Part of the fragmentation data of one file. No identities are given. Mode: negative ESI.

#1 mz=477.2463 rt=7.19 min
	477.246 81
	284.268 5
	283.263 18
	281.246 100
	255.232 3
	253.217 3
	214.049 3
	196.038 8
	192.006 3
	152.995 7
	140.011 5
	124.006 3
	116.927 30
	116.919 4
	115.920 87
	114.933 88
	113.925 26
	100.933 32
	99.925 11
	98.938 12
	97.931 24
	96.968 7
	96.959 19
	82.943 2
	81.952 4
	80.964 17
	79.956 12
	78.958 24

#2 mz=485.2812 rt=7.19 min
	485.282 100
	470.259 1
	469.254 2
	421.309 1
	280.120 1
	117.927 1
	116.927 14
	115.920 7
	100.932 8
	99.925 1
	96.959 1
	78.958 2
	62.963 2
	53.923 1
	53.919 3

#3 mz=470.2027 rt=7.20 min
	377.247 2
	241.216 3
	152.994 5
	132.905 6
	116.927 3
	116.919 5
	115.920 100
	101.933 2
	100.933 40
	99.925 6
	80.964 3
	79.956 4
	78.958 10

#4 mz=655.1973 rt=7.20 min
	312.171 4
	311.168 28
	292.952 4
	237.932 4
	236.927 21
	235.916 11
	219.923 4
	206.914 6
	205.908 11
	196.895 34
	181.906 6
	180.899 29
	179.892 33
	178.883 16
	171.007 5
	164.905 8
	163.898 6
	152.994 41
	150.979 5
	117.927 8
	116.927 100
	115.920 32
	100.933 13
	99.925 19
	96.968 5
	96.959 4
	78.958 91
	61.987 4

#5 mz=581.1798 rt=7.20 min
	284.269 7
	283.262 21
	281.246 9
	253.217 8
	236.923 16
	235.916 12
	225.006 6
	205.908 7
	202.858 7
	201.857 16
	200.858 28
	196.893 39
	180.900 17
	179.892 24
	178.884 11
	164.905 7
	152.994 83
	150.979 8
	141.959 8
	116.927 23
	115.920 35
	114.933 10
	113.925 22
	100.933 15
	99.925 25
	98.938 8
	96.968 9
	78.958 100

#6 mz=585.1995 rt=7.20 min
	585.208 8
	499.254 7
	473.287 21
	286.964 4
	269.248 5
	241.013 3
	228.973 4
	226.997 13
	216.853 12
	201.857 12
	200.858 100
	199.850 8
	152.995 7
	118.925 4
	117.927 9
	117.917 9
	116.927 19
	116.919 20
	115.920 52
	101.933 8
	100.933 17
	100.925 4
	99.925 42
	96.959 4
	80.964 4
	79.956 3
	78.958 100
	61.987 15

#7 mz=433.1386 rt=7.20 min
	433.137 20
	416.979 4
	400.967 4
	311.067 12
	284.974 4
	283.059 5
	282.995 3
	272.045 4
	228.974 3
	226.997 4
	209.019 78
	152.995 6
	149.009 3
	124.006 7
	116.927 8
	116.920 4
	115.920 100
	100.933 34
	99.925 6
	96.968 23
	96.959 90
	95.951 4
	91.021 15
	87.007 7
	80.964 28
	79.956 18
	78.958 76
	61.987 5

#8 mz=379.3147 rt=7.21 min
	379.318 100
	96.959 4

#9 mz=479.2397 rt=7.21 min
	479.234 85
	461.232 5
	435.247 3
	283.262 32
	282.252 3
	281.247 10
	127.955 3
	117.935 5
	117.927 4
	116.927 100
	115.920 19
	100.933 26
	99.925 26
	96.959 6
	84.938 5
	80.964 2
	78.958 4

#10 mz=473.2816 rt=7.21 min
	473.286 100
	458.256 1
	457.247 5
	267.113 2
	206.163 1
	205.158 11
	80.964 1
	79.956 1
	78.958 1

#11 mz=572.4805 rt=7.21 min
	471.270 13
	368.043 43
	311.167 13
	309.173 13
	305.082 32
	297.047 6
	223.029 80
	217.186 6
	179.892 6
	165.039 9
	152.995 23
	149.009 8
	148.020 5
	116.927 14
	115.920 12
	100.932 10
	99.925 18
	96.959 40
	91.021 22
	80.964 29
	79.956 29
	78.958 100
	61.988 16
	59.013 14
	55.008 5

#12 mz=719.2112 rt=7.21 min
	325.182 12
	324.943 8
	312.171 4
	311.167 13
	306.933 4
	281.246 6
	255.233 10
	253.217 10
	236.924 11
	235.916 5
	206.914 6
	205.908 7
	196.893 41
	181.906 7
	180.899 30
	179.892 31
	178.884 14
	164.905 5
	163.895 8
	152.995 28
	116.927 34
	115.920 20
	100.933 11
	99.925 15
	96.968 7
	96.959 11
	78.958 100
	61.987 5

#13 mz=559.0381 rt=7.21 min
	486.278 19
	485.282 31
	398.973 5
	311.167 7
	301.005 11
	299.024 20
	283.996 9
	282.996 82
	282.252 6
	281.247 17
	225.006 10
	223.029 29
	196.893 5
	152.994 16
	149.009 8
	132.905 14
	124.006 5
	116.928 13
	115.920 7
	99.925 11
	96.959 47
	95.951 5
	89.042 7
	80.964 100
	79.956 42
	78.958 30
	61.988 12
	59.013 6

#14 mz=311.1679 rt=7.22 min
	311.167 100
	198.033 1
	197.026 1
	184.019 4
	183.012 22
	170.003 1
	98.954 1

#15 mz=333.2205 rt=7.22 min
	297.241 3
	253.126 14
	158.938 3
	136.908 2
	118.898 4
	116.927 4
	99.925 5
	96.959 100
	80.964 88
	79.956 21
	61.987 2

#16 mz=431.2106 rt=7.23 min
	431.208 35
	398.973 3
	345.101 10
	283.056 4
	282.996 8
	227.051 6
	226.996 5
	167.002 5
	149.009 4
	113.925 3
	96.968 100
	96.959 22
	95.951 3
	89.042 3
	80.964 20
	79.956 8
	78.958 78

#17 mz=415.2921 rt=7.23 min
	380.168 4
	379.056 5
	377.059 9
	341.083 14
	303.107 9
	301.011 4
	135.902 4
	132.905 5
	124.006 11
	118.899 14
	117.919 4
	116.928 16
	116.920 46
	115.919 93
	114.925 6
	111.929 4
	101.933 14
	100.933 29
	99.925 25
	96.959 26
	95.934 8
	83.049 4
	80.964 100
	79.956 41
	78.958 70
	69.034 5
	61.987 8
	59.013 5

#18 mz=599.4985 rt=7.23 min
	487.285 2
	315.045 13
	284.268 9
	283.263 75
	241.012 30
	226.997 14
	223.026 9
	223.001 7
	171.004 2
	152.995 82
	116.927 3
	115.920 5
	96.968 9
	80.964 3
	79.956 3
	78.958 88
	61.987 100

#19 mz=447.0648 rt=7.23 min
	243.016 4
	226.009 7
	225.006 100
	224.027 2
	223.026 29
	208.974 24
	179.072 5
	124.007 6
	115.920 4
	114.926 3
	106.980 6
	99.925 2
	96.959 18
	91.021 3
	80.964 27
	79.956 20
	78.958 6
	61.987 4
	59.013 5

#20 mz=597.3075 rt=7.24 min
	536.512 4
	486.281 20
	485.281 100
	380.319 5
	311.167 5
	301.011 3
	283.262 5
	281.242 6
	280.266 10
	280.236 2
	255.232 4
	241.012 5
	237.221 6
	226.997 4
	223.026 2
	215.197 3
	152.994 35
	116.927 8
	115.920 5
	99.925 9
	96.969 5
	96.959 8
	80.964 9
	79.956 7
	78.958 37
	61.988 29
	59.013 15
	53.920 2

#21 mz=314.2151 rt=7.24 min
	303.125 5
	283.109 17
	270.951 8
	269.249 2
	221.153 3
	200.026 2
	187.018 5
	186.010 31
	185.007 37
	184.015 7
	183.012 3
	117.934 100
	116.927 10
	115.920 33
	100.933 12
	99.925 55
	96.959 9
	91.021 4
	87.008 3
	85.944 2
	80.964 6
	79.956 6
	59.012 3

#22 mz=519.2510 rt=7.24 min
	433.158 43
	295.269 8
	255.053 18
	167.001 30
	152.995 21
	124.008 6
	116.927 33
	115.920 8
	113.925 9
	100.933 8
	98.938 8
	96.959 100
	95.951 26
	80.964 80
	79.956 57
	78.958 67
	61.988 13
	50.901 6

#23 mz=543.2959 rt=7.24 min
	152.994 5
	121.032 3
	116.927 2
	96.968 10
	96.959 5
	80.964 6
	79.956 5
	78.958 14
	59.013 100

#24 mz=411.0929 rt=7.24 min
	411.092 37
	395.117 5
	375.064 7
	367.090 7
	348.136 8
	347.134 58
	339.085 9
	313.222 3
	311.167 7
	303.107 6
	282.934 3
	218.973 10
	128.034 2
	124.006 5
	116.927 10
	115.920 10
	114.925 9
	112.936 3
	106.980 4
	100.933 5
	100.925 4
	99.925 100
	96.959 13
	80.964 30
	79.956 27
	78.958 6
	61.987 3
	59.013 2

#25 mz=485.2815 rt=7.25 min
	485.282 100
	470.257 1
	469.253 3
	421.307 1
	280.120 1
	134.036 1
	117.927 1
	116.927 10
	115.920 5
	100.933 6
	99.925 1
	96.959 1
	78.958 2
	62.963 2
	53.923 1
	53.919 4

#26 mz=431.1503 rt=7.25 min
	345.102 4
	283.056 3
	282.996 5
	227.052 7
	226.997 3
	113.925 3
	96.968 100
	96.959 13
	80.964 13
	79.956 4
	78.958 76

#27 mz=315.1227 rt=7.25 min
	315.123 35
	303.124 5
	283.109 17
	271.133 3
	270.951 8
	221.153 3
	187.017 2
	186.010 9
	185.007 8
	118.934 5
	117.934 100
	116.927 4
	115.920 28
	101.938 3
	100.933 13
	100.925 3
	99.925 45
	96.959 6
	85.944 3
	80.964 4
	79.956 3

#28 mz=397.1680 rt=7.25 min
	397.165 16
	379.159 3
	333.119 3
	325.183 2
	122.975 8
	117.927 3
	116.927 67
	115.920 27
	100.933 12
	99.925 37
	96.959 100
	84.938 3
	80.964 7
	79.956 11

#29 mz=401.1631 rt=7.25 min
	172.953 3
	116.927 9
	116.919 4
	115.920 100
	101.933 2
	100.933 33
	99.925 6
	96.959 7
	80.964 23
	79.956 6

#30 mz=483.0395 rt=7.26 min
	285.269 21
	284.268 10
	283.263 10
	255.233 100
	254.220 67
	253.218 29
	225.005 23
	171.007 4
	153.999 6
	152.995 54
	132.905 6
	118.933 4
	118.926 4
	116.927 23
	115.920 31
	114.933 32
	113.925 27
	112.936 7
	100.932 8
	99.925 21
	98.955 11
	98.938 10
	96.959 73
	84.008 19
	80.964 31
	79.956 29
	78.958 26
	61.987 5

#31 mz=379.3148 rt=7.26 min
	379.318 100
	361.205 1
	335.329 1
	305.122 1
	299.258 1
	112.936 3
	98.955 1
	96.959 18
	80.964 3
	79.956 2
	78.958 1

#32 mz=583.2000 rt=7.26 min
	226.997 2
	117.927 3
	116.927 45
	115.920 100
	101.933 3
	100.933 53
	99.925 9
	84.990 2
	78.958 13

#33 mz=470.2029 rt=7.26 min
	241.216 2
	152.994 3
	132.905 8
	116.927 2
	116.920 4
	115.920 100
	101.933 2
	100.933 44
	99.925 5
	80.964 3
	79.956 3
	78.958 5

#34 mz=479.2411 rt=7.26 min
	461.230 3
	363.264 6
	319.271 6
	283.263 100
	282.252 10
	281.247 25
	255.232 3
	214.049 3
	210.966 2
	196.038 4
	152.995 4
	140.011 4
	117.935 5
	117.927 3
	117.917 2
	116.927 86
	115.920 32
	100.933 15
	99.925 26
	96.959 36
	84.937 2
	80.964 12
	79.956 6
	78.958 14

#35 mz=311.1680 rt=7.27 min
	311.167 100
	198.033 1
	197.026 1
	184.018 5
	183.012 19
	170.003 1

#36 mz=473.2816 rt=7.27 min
	473.286 100
	458.255 1
	457.248 4
	267.114 2
	206.161 1
	205.158 11
	106.980 1
	80.964 2
	79.956 2
	78.958 1

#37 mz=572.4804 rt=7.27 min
	541.604 16
	368.052 35
	312.071 15
	305.083 33
	301.011 22
	223.026 35
	217.872 24
	152.995 24
	116.927 21
	99.860 13
	96.959 46
	80.964 51
	79.956 34
	78.958 100
	61.987 23
	59.013 17

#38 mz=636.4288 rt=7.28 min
	588.409 2
	380.190 10
	152.994 2
	141.959 3
	116.927 6
	116.919 5
	115.920 100
	100.933 36
	99.925 6
	96.959 2
	78.958 5

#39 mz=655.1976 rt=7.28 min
	311.165 3
	293.178 2
	236.927 6
	235.919 3
	205.908 4
	196.895 11
	181.906 2
	180.899 8
	179.892 11
	178.884 5
	164.905 2
	163.898 3
	152.994 13
	150.979 2
	117.927 8
	116.927 100
	115.920 9
	100.933 4
	99.925 8
	96.959 3
	78.958 30
	59.013 2

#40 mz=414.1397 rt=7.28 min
	132.905 5
	116.928 8
	116.919 3
	115.920 73
	100.933 25
	99.925 8
	96.959 9
	80.964 11
	79.956 9
	78.958 100
	74.024 2
	61.987 3

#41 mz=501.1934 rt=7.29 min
	281.246 4
	172.953 3
	156.958 2
	116.927 14
	116.919 5
	115.920 100
	100.933 34
	99.925 13
	96.959 6
	80.964 9
	79.956 7
	78.958 9

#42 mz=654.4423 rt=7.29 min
	311.166 3
	236.926 4
	235.916 3
	205.908 2
	196.893 7
	180.899 5
	179.892 8
	178.884 2
	152.994 8
	117.927 6
	116.927 100
	115.920 6
	100.933 3
	99.925 7
	96.959 2
	78.958 19

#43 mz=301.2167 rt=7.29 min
	301.218 79
	285.136 4
	284.991 8
	283.206 3
	282.997 6
	266.964 2
	257.227 14
	244.040 3
	223.169 2
	221.154 25
	217.073 6
	203.178 6
	134.987 4
	80.964 5
	79.956 4
	78.958 100
	59.013 29

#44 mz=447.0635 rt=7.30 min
	243.016 3
	226.009 8
	225.005 100
	224.027 6
	223.029 70
	209.977 2
	208.977 24
	165.041 3
	149.009 4
	124.006 4
	106.980 5
	96.959 10
	91.021 5
	80.964 16
	79.956 12
	78.958 4
	74.989 4
	61.987 3

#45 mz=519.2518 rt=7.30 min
	471.391 6
	433.158 20
	301.033 5
	300.999 4
	295.264 5
	281.246 3
	255.053 8
	219.176 3
	196.896 3
	196.038 3
	167.000 15
	152.995 17
	124.006 7
	117.927 5
	116.927 57
	115.920 11
	114.933 4
	113.925 11
	106.980 5
	99.925 13
	98.938 4
	96.959 87
	95.951 20
	80.964 100
	79.956 52
	78.958 64
	61.987 15
	59.013 7

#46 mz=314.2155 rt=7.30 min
	296.230 3
	295.227 8
	283.109 32
	270.951 10
	270.253 37
	269.249 100
	267.268 3
	252.243 3
	251.239 9
	223.026 4
	221.153 7
	187.018 4
	186.010 16
	185.006 26
	184.015 5
	183.012 3
	117.933 32
	116.928 3
	115.919 10
	100.932 4
	99.924 16
	91.021 8
	87.008 6
	80.965 6
	79.956 4
	74.024 3
	72.992 3
	59.013 4

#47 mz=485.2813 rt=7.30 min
	485.282 100
	470.260 1
	469.255 3
	421.307 1
	280.120 1
	116.927 5
	115.920 4
	100.933 3
	96.959 1
	78.958 1
	62.963 2
	53.923 1
	53.919 3

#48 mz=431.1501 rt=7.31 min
	283.056 3
	282.996 4
	227.051 6
	226.996 3
	149.009 2
	96.968 100
	80.964 9
	79.956 3
	78.958 74

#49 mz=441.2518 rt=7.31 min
	441.253 100
	381.325 3
	380.319 7
	122.975 5
	116.928 2
	115.920 3
	96.959 73
	80.964 5
	79.956 8
	61.987 2

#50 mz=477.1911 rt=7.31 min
	283.262 3
	281.246 11
	172.953 7
	116.927 27
	116.919 4
	115.920 100
	114.933 2
	100.933 37
	99.925 12
	96.959 6
	80.964 5
	79.956 4
	78.958 4
	71.012 3

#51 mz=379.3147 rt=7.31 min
	379.318 100
	361.204 1
	305.122 1
	299.258 1
	122.975 1
	112.936 2
	96.959 15
	80.964 3
	79.956 1

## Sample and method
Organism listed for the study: Rattus norvegicus
Acquired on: Thermo Q Exactive HF-X Orbitrap
Run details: method: negative ion mode, reversed phase HSS T3; chromatography: Reversed phase; ACQUITY UPLC HSS T3 (100 x 2.1mm,1.8um); material: Rat H9C2 cell line
Study: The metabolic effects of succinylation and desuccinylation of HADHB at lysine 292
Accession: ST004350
